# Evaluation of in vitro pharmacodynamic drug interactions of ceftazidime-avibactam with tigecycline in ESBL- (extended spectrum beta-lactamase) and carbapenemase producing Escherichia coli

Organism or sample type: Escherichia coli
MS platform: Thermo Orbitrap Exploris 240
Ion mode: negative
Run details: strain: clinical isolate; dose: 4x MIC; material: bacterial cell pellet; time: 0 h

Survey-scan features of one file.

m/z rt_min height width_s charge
130.8894 7.75 2.2e6 4 -
128.8923 7.75 1.9e6 6 -
500.6579 7.75 1.2e5 11 2
181.9530 7.75 9.5e4 7 -
275.9818 7.76 9.7e4 6 -
311.9123 7.77 1.3e5 7 -
336.8988 7.77 1.2e5 7 -
331.9193 7.78 1.6e5 6 -
313.9086 7.78 1.2e5 8 -
254.9388 7.78 1.1e5 18 -
133.0523 7.79 3.4e5 3 -
131.8902 7.79 2.1e5 14 -
329.9230 7.79 1.9e5 6 -
257.9250 7.79 1.1e5 15 -
275.9354 7.79 1.0e5 15 -
60.0173 7.80 1.8e6 5 -
198.9545 7.80 7.5e5 16 -
199.9542 7.80 8.4e4 14 -
197.9582 7.81 2.0e5 14 -
75.0088 7.82 2.7e5 19 -
142.9731 7.83 7.4e4 11 -
160.8423 7.84 1.1e6 3 -
61.0182 7.84 8.5e5 3 -
73.0295 7.84 5.8e5 4 1
133.0522 7.86 7.1e5 4 -
131.0351 7.86 2.8e5 11 1
201.1134 7.86 9.5e4 10 -
215.1290 7.86 9.1e4 11 -
173.0821 7.87 2.6e5 11 -
70.9462 7.87 1.7e5 9 -
72.9432 7.87 1.3e5 9 -
140.9761 7.87 8.3e4 10 -
116.0355 7.88 3.8e5 8 1
159.0665 7.88 1.6e5 10 -
121.0329 7.88 8.6e4 8 -
73.0296 7.89 7.0e5 8 -
187.0978 7.89 3.4e5 11 1
145.0508 7.89 2.6e5 10 -
105.0195 7.89 2.6e5 11 -
88.0041 7.89 1.8e5 13 -
151.0264 7.89 1.4e5 14 -
99.0089 7.89 1.2e5 11 -
142.0512 7.90 1.2e5 14 -
147.0680 7.90 1.0e5 12 -
128.8923 7.91 1.2e6 2 -
160.8423 7.92 1.5e6 3 -
94.9252 7.92 5.5e5 8 -
75.0088 7.93 3.9e5 16 -
168.8364 7.94 1.7e6 6 -
102.0198 7.94 9.8e4 11 -
183.9306 7.94 8.5e4 3 -
330.9192 7.95 7.8e5 5 -
141.0171 7.95 6.3e5 4 -
258.9212 7.95 4.7e5 15 -
276.9318 7.95 3.9e5 15 -
332.9162 7.95 3.3e5 6 1
329.9229 7.95 2.0e5 6 -
174.9644 7.95 7.4e4 7 -
166.9839 7.95 7.4e4 9 -
130.8894 7.96 2.0e6 8 -
128.8923 7.96 1.8e6 4 -
61.0182 7.96 1.2e6 5 -
312.9086 7.96 4.9e5 7 -
286.9121 7.96 2.9e5 5 -
173.8314 7.96 1.7e5 4 -
336.8988 7.96 1.2e5 6 1
234.9312 7.96 9.4e4 17 -
252.9787 7.96 9.2e4 5 -
186.1137 7.96 9.2e4 26 -
208.9348 7.97 1.2e6 4 -
92.9281 7.97 1.0e6 9 -
94.9252 7.97 7.7e5 3 -
73.0296 7.97 4.9e5 11 -
210.9318 7.97 4.7e5 6 -
276.9781 7.97 3.5e5 4 -
314.9056 7.97 2.4e5 5 1
250.9817 7.97 2.2e5 5 -
300.9682 7.97 1.6e5 5 -
311.9123 7.97 1.3e5 6 -
278.9751 7.97 1.2e5 5 -
209.9345 7.97 1.2e5 4 -
173.0044 7.97 1.2e5 8 -
288.9092 7.97 1.2e5 5 -
166.8352 7.98 5.9e5 4 -
174.8273 7.98 4.1e5 6 -
269.2124 7.98 2.7e5 57 -
161.8425 7.98 2.3e5 6 -
176.9812 7.98 1.9e5 11 -
215.0330 7.98 1.1e5 7 -
164.0719 7.98 1.0e5 16 -
90.0189 7.98 9.7e4 16 -
275.9818 7.98 8.9e4 5 -
169.8317 7.98 8.7e4 6 -
162.8426 7.99 2.2e6 5 -
164.8398 7.99 1.8e6 4 -
141.0171 7.99 1.8e6 2 -
159.9057 7.99 1.2e6 4 1
167.8346 7.99 9.6e5 5 -
170.0920 7.99 7.3e5 27 -
166.8362 7.99 6.7e5 4 -
136.8919 7.99 3.1e5 6 -
194.9061 7.99 2.9e5 4 -
187.0726 7.99 2.3e5 3 -
179.9558 7.99 2.0e5 4 -
159.8454 7.99 1.7e5 6 -
101.0245 7.99 1.6e5 44 -
146.0461 7.99 1.5e5 7 -
297.2437 7.99 1.5e5 46 -
135.8950 7.99 1.1e5 7 -
181.9529 7.99 1.0e5 4 -
191.8582 7.99 8.2e4 2 -
118.9697 7.99 8.0e4 10 -
76.0315 7.99 7.7e4 14 -
174.8292 8.00 1.3e6 4 -
134.8948 8.00 1.1e6 6 -
186.9249 8.00 6.1e5 3 -
174.8283 8.00 5.8e5 8 -
176.8263 8.00 4.7e5 4 -
110.8992 8.00 3.3e5 8 -
192.9587 8.00 2.1e5 8 -
206.9747 8.00 1.8e5 3 -
98.0249 8.00 1.3e5 18 -
129.0559 8.00 1.1e5 38 -
175.8285 8.00 1.0e5 4 -
213.8799 8.00 8.5e4 3 -
178.9785 8.00 8.5e4 11 -
193.8541 8.00 7.4e4 3 -
89.0245 8.01 1.1e6 29 -
132.8680 8.01 7.3e5 6 -
164.8368 8.01 6.3e5 2 -
108.9021 8.01 5.9e5 6 -
134.8650 8.01 3.6e5 8 -
134.8663 8.01 2.2e5 7 -
174.8397 8.01 2.1e5 2 -
136.8634 8.01 2.1e5 4 -
203.0233 8.01 1.9e5 50 -
167.8369 8.01 1.8e5 4 -
119.9472 8.01 1.5e5 4 -
210.9464 8.01 1.3e5 3 -
316.7232 8.01 1.1e5 3 -
258.8191 8.01 1.1e5 3 -
61.9873 8.01 9.9e4 11 -
105.9895 8.01 9.2e4 4 -
332.6971 8.01 8.7e4 3 -
318.7203 8.01 8.2e4 3 -
122.0646 8.01 7.5e4 20 -
194.9558 8.01 7.5e4 8 -
146.9662 8.02 3.0e5 3 -
116.9726 8.02 2.6e5 9 -
112.9858 8.02 2.0e5 16 -
267.2331 8.02 1.3e5 54 -
123.9022 8.02 1.1e5 5 -
218.0065 8.02 8.9e4 6 1
85.9997 8.02 7.6e4 5 -
83.0252 8.03 5.1e5 14 -
94.9655 8.03 1.1e5 3 -
221.0309 8.04 5.5e5 2 -
102.0562 8.04 1.6e5 8 -
352.2136 8.04 1.6e5 4 -
61.0182 8.05 1.8e6 3 -
134.9435 8.05 7.4e5 3 -
235.9739 8.05 2.5e5 48 -
87.0089 8.05 1.5e5 19 -
314.9803 8.05 1.3e5 17 -
304.8562 8.05 8.9e4 7 -
157.0172 8.06 1.9e5 3 -
600.7846 8.06 9.4e4 4 -
402.8338 8.06 8.9e4 5 -
502.8078 8.06 8.6e4 6 -
404.8309 8.06 7.8e4 8 -
156.9874 8.07 5.2e5 2 -
156.9637 8.07 2.7e5 3 -
118.9309 8.07 9.5e4 9 -
500.8101 8.07 7.7e4 4 -
720.8079 8.09 1.8e5 7 1
408.9118 8.09 1.1e5 8 -
412.8624 8.09 1.0e5 8 -
510.8391 8.09 7.5e4 7 -
328.9007 8.10 8.6e5 8 1
396.9801 8.10 1.8e5 11 1
528.8497 8.10 9.5e4 6 -
314.8851 8.10 9.4e4 6 -
818.7853 8.10 9.1e4 6 -
332.8962 8.10 8.9e4 7 -
232.9209 8.10 7.3e4 8 -
338.9296 8.11 9.8e5 7 1
426.8780 8.11 9.6e5 6 1
117.0195 8.11 9.0e5 8 -
524.8546 8.11 5.6e5 6 1
534.8834 8.11 5.3e5 6 1
622.8312 8.11 3.2e5 8 1
240.9524 8.11 3.1e5 7 -
230.9235 8.11 1.8e5 7 -
730.8369 8.11 1.5e5 6 -
430.8731 8.11 1.3e5 7 -
626.8268 8.11 9.2e4 6 -
355.9199 8.11 8.8e4 8 -
646.8757 8.12 1.7e6 5 1
436.9067 8.12 9.9e5 6 1
434.9485 8.12 6.4e5 9 1
744.8526 8.12 6.4e5 5 1
632.8601 8.12 3.8e5 6 1
532.9251 8.12 3.4e5 9 -
454.9179 8.12 2.5e5 6 -
299.0026 8.12 2.3e5 14 -
842.8290 8.12 2.2e5 5 1
552.8945 8.12 2.1e5 6 -
356.9415 8.12 1.9e5 6 -
159.9654 8.12 1.9e5 16 -
412.9577 8.12 1.4e5 11 1
650.8716 8.12 1.3e5 5 -
510.9341 8.12 1.2e5 10 -
114.0562 8.12 1.2e5 44 -
828.8146 8.12 8.7e4 4 -
60.9894 8.12 8.6e4 4 -
453.8969 8.12 8.3e4 9 -
630.9017 8.13 2.2e5 7 1
820.7834 8.13 8.6e4 7 -
238.9941 8.14 2.9e5 13 -
494.9568 8.14 1.6e5 9 1
158.9951 8.15 5.5e5 6 1
156.9944 8.15 4.9e5 9 -
157.0173 8.15 3.1e5 3 -
156.9633 8.15 2.7e5 3 -
534.9230 8.15 9.1e4 9 -
728.8783 8.15 8.7e4 7 -
336.9714 8.16 5.7e5 11 1
61.0181 8.17 2.0e6 8 -
156.9653 8.17 1.6e5 2 -
420.9329 8.17 8.5e4 12 -
61.9884 8.18 1.0e6 2 -
234.9760 8.20 1.4e5 48 -
212.1155 8.21 1.0e5 5 -
85.0296 8.21 7.9e4 10 -
128.0355 8.22 3.6e5 6 -
221.0309 8.23 4.2e5 6 1
352.2135 8.23 1.4e5 8 -
313.1826 8.23 7.5e4 4 -
61.9884 8.24 1.3e6 5 -
221.1549 8.24 8.5e4 8 1
61.0182 8.25 1.8e6 4 -
61.9885 8.26 1.4e6 4 -
240.9698 8.26 8.3e4 45 -
61.0181 8.29 1.8e6 3 -
127.0014 8.29 2.9e5 11 -
202.0265 8.29 1.5e5 43 -
61.9884 8.30 1.7e6 3 -
143.9916 8.30 8.2e4 5 -
83.0252 8.31 4.5e5 6 -
73.0296 8.31 2.8e5 5 -
65.0146 8.31 1.2e5 32 -
127.0016 8.32 2.4e5 3 1
132.9466 8.32 2.4e5 10 -
132.8680 8.35 3.5e5 10 -
157.9946 8.36 2.8e5 4 -
132.9466 8.36 1.9e5 3 -
83.0252 8.37 5.4e5 7 1
143.9916 8.37 1.1e5 8 -
61.0182 8.39 1.9e6 4 -
201.0257 8.39 1.2e6 50 -
162.9401 8.39 3.7e5 9 -
89.0245 8.40 8.2e5 5 -
158.9892 8.43 3.5e5 14 -
73.0296 8.43 3.0e5 2 -
179.0383 8.43 8.3e4 11 -
202.0292 8.43 8.2e4 39 -
217.0032 8.45 1.1e6 41 -
73.0296 8.46 2.9e5 3 -
61.0181 8.47 1.9e6 3 -
146.9661 8.48 1.2e6 7 -
83.0252 8.48 4.3e5 7 -
132.8680 8.49 3.9e5 11 -
75.0088 8.50 1.6e5 19 -
60.0173 8.51 2.3e6 3 1
89.0245 8.51 6.7e5 8 -
137.1047 8.51 2.7e5 11 -
121.0886 8.51 1.9e5 13 -
112.9857 8.52 1.4e5 38 -
123.9022 8.53 1.5e5 34 -
250.9818 8.53 8.4e4 20 -
61.0182 8.54 1.8e6 4 -
180.9238 8.54 8.9e4 19 -
73.0296 8.56 2.9e5 7 -
65.0146 8.60 1.3e5 20 -
61.0181 8.61 1.8e6 3 -
132.8680 8.62 4.3e5 7 -
179.0383 8.62 7.8e4 3 1
89.0245 8.64 6.0e5 5 -
136.8634 8.64 1.3e5 21 -
132.8680 8.65 5.0e5 3 -
146.9661 8.66 1.5e6 12 -
170.8335 8.68 4.5e5 5 1
73.0296 8.68 3.2e5 7 -
155.0020 8.69 2.3e5 34 1
125.0181 8.69 9.4e4 6 -
89.0245 8.70 6.0e5 8 -
117.0195 8.70 2.8e5 9 -
132.8680 8.72 5.3e5 7 -
134.8651 8.72 2.8e5 9 -
61.0182 8.73 1.8e6 4 -
136.8634 8.73 1.2e5 7 -
208.9348 8.73 1.2e5 14 -
170.8335 8.74 6.2e5 4 -
168.8365 8.74 3.8e5 8 -
134.8949 8.74 2.2e5 6 -
172.8322 8.74 7.7e4 8 -
116.9287 8.74 7.5e4 13 -
172.8304 8.75 2.9e5 8 -
174.8293 8.75 1.1e5 8 -
85.9997 8.75 1.1e5 34 -
119.9471 8.77 2.3e5 19 -
121.9442 8.78 7.6e4 20 -
221.0308 8.79 9.1e5 3 -
265.0750 8.80 1.3e6 3 -
159.0776 8.80 2.5e5 2 -
299.0065 8.80 1.9e5 2 -
352.2133 8.80 1.3e5 2 -
258.1824 8.80 1.2e5 7 -
227.2019 8.80 9.4e4 52 -
403.0006 8.81 1.0e6 3 -
649.0089 8.81 6.8e5 4 -
320.9972 8.81 5.4e5 3 -
390.0012 8.81 3.2e5 6 -
241.0808 8.81 1.5e5 2 -
567.0062 8.83 8.0e5 4 -
387.0066 8.83 7.7e5 11 -
826.0183 8.83 2.5e5 4 -
196.9945 8.83 2.2e5 2 -
472.0037 8.83 2.0e5 4 -
430.9695 8.83 1.5e5 2 -
116.9726 8.84 2.2e6 9 -
305.0112 8.84 1.2e6 4 -
118.9697 8.84 7.1e5 13 -
364.9795 8.84 6.0e5 11 -
690.9928 8.84 5.8e5 9 -
141.0071 8.84 3.4e5 12 -
867.0187 8.84 3.4e5 9 -
440.9983 8.84 2.2e5 5 -
574.9933 8.84 2.0e5 4 -
209.0045 8.85 2.2e6 13 -
362.9824 8.85 1.8e6 9 -
280.9787 8.85 9.4e5 11 -
223.0271 8.85 3.7e5 3 -
457.0187 8.85 3.3e5 11 -
523.0013 8.85 2.7e5 4 -
610.9874 8.85 2.7e5 6 -
509.0216 8.85 1.6e5 3 -
444.9851 8.86 1.6e6 11 1
783.0251 8.86 1.0e6 9 -
608.9908 8.86 8.5e5 9 -
831.0350 8.86 5.4e5 14 -
96.7573 8.86 4.3e5 7 -
528.9849 8.86 4.3e5 10 -
282.9758 8.86 4.0e5 6 -
463.0123 8.86 2.6e5 6 -
222.9747 8.86 2.3e5 13 -
381.0101 8.86 2.2e5 5 -
772.9965 8.86 2.2e5 4 -
158.9393 8.86 1.8e5 16 -
701.0222 8.87 2.1e6 13 1
717.0430 8.87 1.8e6 9 1
838.5440 8.87 1.5e6 9 -
526.9881 8.87 9.4e5 13 -
79.4495 8.87 6.8e5 5 -
636.0428 8.87 4.9e5 9 -
76.2564 8.87 4.6e5 5 -
872.0364 8.87 4.5e5 9 2
756.0394 8.88 1.3e6 8 2
456.0174 8.88 9.1e5 12 -
61.2260 8.88 6.0e5 12 -
554.0400 8.88 5.1e5 11 -
865.0280 8.88 4.0e5 11 -
749.0319 8.88 4.0e5 6 -
70.3380 8.89 1.6e6 11 -
879.5455 8.89 1.3e6 8 -
790.0333 8.89 7.7e5 5 -
88.5611 8.89 2.2e5 4 -
141.0228 8.90 6.9e5 7 -
141.0239 8.90 5.1e5 6 -
117.2586 8.90 3.3e5 11 -
137.7593 8.90 2.5e5 6 -
117.2575 8.90 2.0e5 12 -
797.5428 8.91 1.3e6 7 -
387.0479 8.91 6.5e5 12 -
633.0691 8.91 3.0e5 8 -
198.9757 8.91 2.7e5 11 -
715.5398 8.91 2.5e5 6 -
70.4494 8.91 2.3e5 6 -
469.0124 8.92 8.3e5 12 -
305.0949 8.92 5.3e5 14 -
447.0352 8.92 5.1e5 16 -
223.0272 8.92 3.8e5 6 -
469.1704 8.92 3.1e5 12 -
551.2081 8.92 2.4e5 12 -
128.0048 8.93 3.7e5 14 -
727.0183 8.93 2.4e5 8 -
469.0512 8.94 7.3e5 7 -
76.2565 8.94 4.1e5 7 -
757.0429 8.94 3.8e5 9 -
172.9580 8.94 3.5e5 11 -
